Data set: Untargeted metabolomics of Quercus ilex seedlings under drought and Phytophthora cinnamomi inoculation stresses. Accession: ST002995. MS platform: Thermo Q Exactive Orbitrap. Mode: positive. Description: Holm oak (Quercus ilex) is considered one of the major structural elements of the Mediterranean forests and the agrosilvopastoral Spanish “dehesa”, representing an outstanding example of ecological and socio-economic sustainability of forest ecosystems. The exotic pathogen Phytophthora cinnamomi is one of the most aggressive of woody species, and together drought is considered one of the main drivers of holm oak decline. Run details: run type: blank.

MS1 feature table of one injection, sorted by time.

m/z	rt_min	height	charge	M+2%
163.9706	5.27	2.8e5	-	-
149.0230	5.33	7.1e5	-	-
197.0777	5.33	2.6e5	-	-
525.2875	5.35	3.7e5	-	-
520.3321	5.36	8.7e5	1	-
246.9888	5.36	2.5e5	-	-
194.0073	5.37	1.4e6	-	-
534.3112	5.37	2.4e5	-	-
247.9739	5.40	7.0e5	-	-
181.0284	5.41	1.6e6	-	-
149.0230	5.41	6.9e5	-	-
155.0702	5.41	2.2e5	-	-
151.0074	5.42	3.2e5	-	-
127.0751	5.42	3.7e5	-	-
153.0544	5.44	5.3e5	-	-
185.0570	5.44	2.9e5	-	-
141.0023	5.44	2.7e5	-	-
149.0230	5.45	7.2e5	-	-
153.0543	5.46	4.6e5	-	-
189.0881	5.48	3.3e5	-	-
163.0751	5.49	1.5e6	1	-
153.0544	5.49	5.4e5	-	-
163.9836	5.49	2.5e5	-	-
141.0023	5.49	2.2e5	-	-
127.0751	5.49	3.6e5	-	-
564.3584	5.53	5.4e5	1	-
149.0230	5.55	6.6e5	-	-
223.1298	5.58	2.4e5	-	-
142.9604	5.58	2.2e5	-	-
191.1036	5.61	2.2e5	-	-
165.0755	5.63	2.8e5	-	-
163.9835	5.65	2.7e5	-	-
103.0752	5.66	1.3e6	-	-
127.0751	5.67	4.0e5	-	-
153.0543	5.68	5.0e5	-	-
219.1377	5.68	2.5e5	-	-
141.0024	5.68	2.3e5	-	-
315.6868	5.70	2.9e5	-	-
198.0068	5.70	2.6e5	-	-
608.3845	5.70	2.5e5	-	-
165.0755	5.70	2.1e5	-	-
153.0544	5.73	5.0e5	-	-
148.9758	5.73	3.2e5	-	-
149.0230	5.75	6.7e5	-	-
215.0699	5.76	5.2e5	-	-
116.9900	5.76	2.3e5	-	-
237.0519	5.78	2.3e5	-	-
149.0230	5.78	6.8e5	-	-
143.1064	5.78	3.8e5	-	-
98.9864	5.78	2.2e5	-	-
109.0646	5.79	2.8e5	-	-
175.0962	5.80	4.3e5	-	-
197.0780	5.81	6.6e5	-	-
127.0751	5.82	3.3e5	-	-
185.1143	5.85	1.2e6	-	-
335.2221	5.85	2.2e5	-	-
163.1326	5.86	7.1e5	-	-
153.0544	5.87	5.0e5	-	-
125.0959	5.89	6.6e5	-	-
127.0749	5.89	3.3e5	-	-
163.9707	5.90	2.4e5	-	-
151.0074	5.90	3.5e5	-	-
197.0061	5.91	8.1e5	-	-
109.0646	5.91	3.0e5	-	-
126.9812	5.91	2.2e5	-	-
127.0751	5.92	3.3e5	-	-
183.0776	5.93	2.8e5	-	-
149.0180	5.93	2.5e5	-	-
163.9833	5.93	2.6e5	-	-
123.1166	5.94	4.0e5	-	-
161.0959	5.94	7.6e5	1	-
107.0853	5.94	2.5e5	-	-
223.0935	5.94	2.2e5	-	-
169.1220	5.95	3.3e5	-	-
101.0959	5.95	1.2e6	-	-
162.9912	5.96	2.1e6	-	-
163.0602	5.97	4.6e5	-	-
109.0646	5.97	3.0e5	-	-
127.0751	5.98	3.4e5	-	-
148.9756	5.99	2.6e5	-	-
163.9835	5.99	2.6e5	-	-
359.7129	5.99	2.1e5	-	-
149.0230	6.00	6.7e5	-	-
137.0248	6.00	2.4e5	-	-
191.1037	6.01	2.6e5	-	-
181.0708	6.01	2.3e5	-	-
83.0853	6.02	1.4e6	-	-
223.1299	6.02	4.7e5	-	-
189.0371	6.02	2.5e5	-	-
102.9700	6.03	1.7e6	-	-
148.9757	6.03	3.0e5	-	-
109.0644	6.03	2.7e5	-	-
163.9707	6.03	2.3e5	-	-
153.0544	6.05	4.5e5	-	-
141.0024	6.05	2.3e5	-	-
149.0230	6.06	6.5e5	-	-
127.0751	6.06	3.3e5	-	-
148.9757	6.07	2.5e5	-	-
102.9701	6.08	1.7e6	-	-
237.1093	6.09	2.5e5	-	-
